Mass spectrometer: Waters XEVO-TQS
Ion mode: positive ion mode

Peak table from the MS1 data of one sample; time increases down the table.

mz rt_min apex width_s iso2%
386.283 11.18 2.7e6 19 -
493.043 11.18 2.3e6 25 -
500.596 11.18 2.3e6 32 -
466.033 11.18 2.2e6 41 -
119.510 11.18 2.2e6 38 -
139.863 11.24 4.5e6 57 -
528.054 11.24 2.7e6 47 -
274.658 11.24 2.6e6 85 -
276.834 11.24 2.1e6 32 -
280.930 11.29 3.1e6 98 -
312.037 11.29 3.0e6 212 -
260.577 11.29 2.8e6 35 -
288.163 11.29 2.6e6 51 -
527.798 11.29 2.5e6 38 -
395.948 11.29 2.3e6 25 -
430.510 11.29 2.1e6 57 -
233.183 11.29 1.8e6 16 -
360.297 11.34 3.8e6 19 -
228.574 11.34 2.7e6 35 -
278.690 11.34 2.6e6 41 -
264.673 11.34 2.3e6 76 -
199.068 11.34 2.1e6 35 -
302.692 11.34 2.0e6 25 -
287.011 11.34 1.9e6 54 -
279.138 11.39 3.5e6 76 -
408.173 11.39 2.6e6 35 -
191.963 11.39 2.4e6 22 -
375.274 11.39 1.7e6 28 -
238.623 11.45 3.0e6 92 -
359.529 11.45 2.3e6 38 -
225.822 11.45 2.3e6 44 -
247.136 11.45 2.3e6 104 -
493.171 11.45 2.3e6 32 -
238.751 11.50 3.2e6 146 -
260.641 11.50 2.5e6 108 -
302.820 11.50 2.5e6 66 -
329.894 11.50 2.4e6 25 -
337.255 11.50 2.4e6 82 -
312.165 11.55 2.7e6 139 -
407.661 11.55 2.5e6 70 -
288.547 11.55 2.4e6 149 -
445.808 11.55 2.4e6 28 -
527.862 11.55 2.3e6 44 -
311.781 11.55 2.3e6 174 -
287.075 11.55 2.2e6 35 -
359.593 11.55 2.2e6 79 -
301.732 11.55 2.1e6 35 -
262.497 11.55 2.0e6 28 -
431.919 11.55 1.8e6 32 -
290.979 11.55 1.7e6 16 -
472.754 11.55 1.7e6 19 -
278.946 11.60 2.2e6 22 -
501.300 11.60 1.9e6 25 -
290.915 11.60 1.9e6 38 -
302.052 11.60 1.8e6 22 -
287.587 11.60 1.8e6 32 -
198.044 11.66 2.8e6 47 -
456.753 11.66 2.6e6 92 -
301.988 11.66 2.3e6 35 -
302.116 11.66 2.1e6 25 -
407.597 11.66 1.8e6 28 -
264.801 11.66 1.8e6 76 -
493.043 11.71 3.1e6 28 -
492.787 11.71 2.4e6 35 -
599.036 11.71 1.8e6 19 -
430.702 11.71 1.7e6 41 -
312.293 11.71 1.6e6 35 -
231.583 11.76 3.6e6 408 -
456.625 11.76 2.5e6 73 -
276.962 11.76 2.4e6 19 -
501.108 11.76 2.2e6 32 -
472.882 11.76 2.1e6 38 -
446.128 11.76 1.7e6 51 -
374.442 11.76 1.6e6 28 -
280.866 11.82 3.2e6 35 -
275.042 11.82 3.0e6 130 -
261.217 11.82 2.8e6 32 -
288.099 11.82 2.8e6 16 -
280.738 11.82 2.8e6 70 -
287.715 11.82 2.6e6 149 -
279.074 11.82 2.5e6 57 -
139.671 11.82 2.2e6 41 -
232.991 11.82 2.2e6 28 -
430.831 11.82 2.2e6 32 -
501.044 11.87 3.5e6 13 -
407.789 11.87 2.7e6 142 -
432.047 11.87 2.4e6 22 -
500.596 11.87 1.9e6 32 -
423.086 11.87 1.9e6 38 -
344.744 11.87 1.7e6 19 -
598.844 11.87 1.6e6 13 -
276.834 11.92 2.5e6 35 -
527.926 11.92 2.5e6 44 -
265.185 11.92 2.3e6 60 -
312.229 11.92 2.2e6 92 -
402.796 11.92 2.1e6 25 -
301.796 11.92 2.0e6 79 -
279.010 11.97 3.2e6 221 -
139.991 11.97 3.1e6 127 -
233.055 11.97 2.0e6 22 -
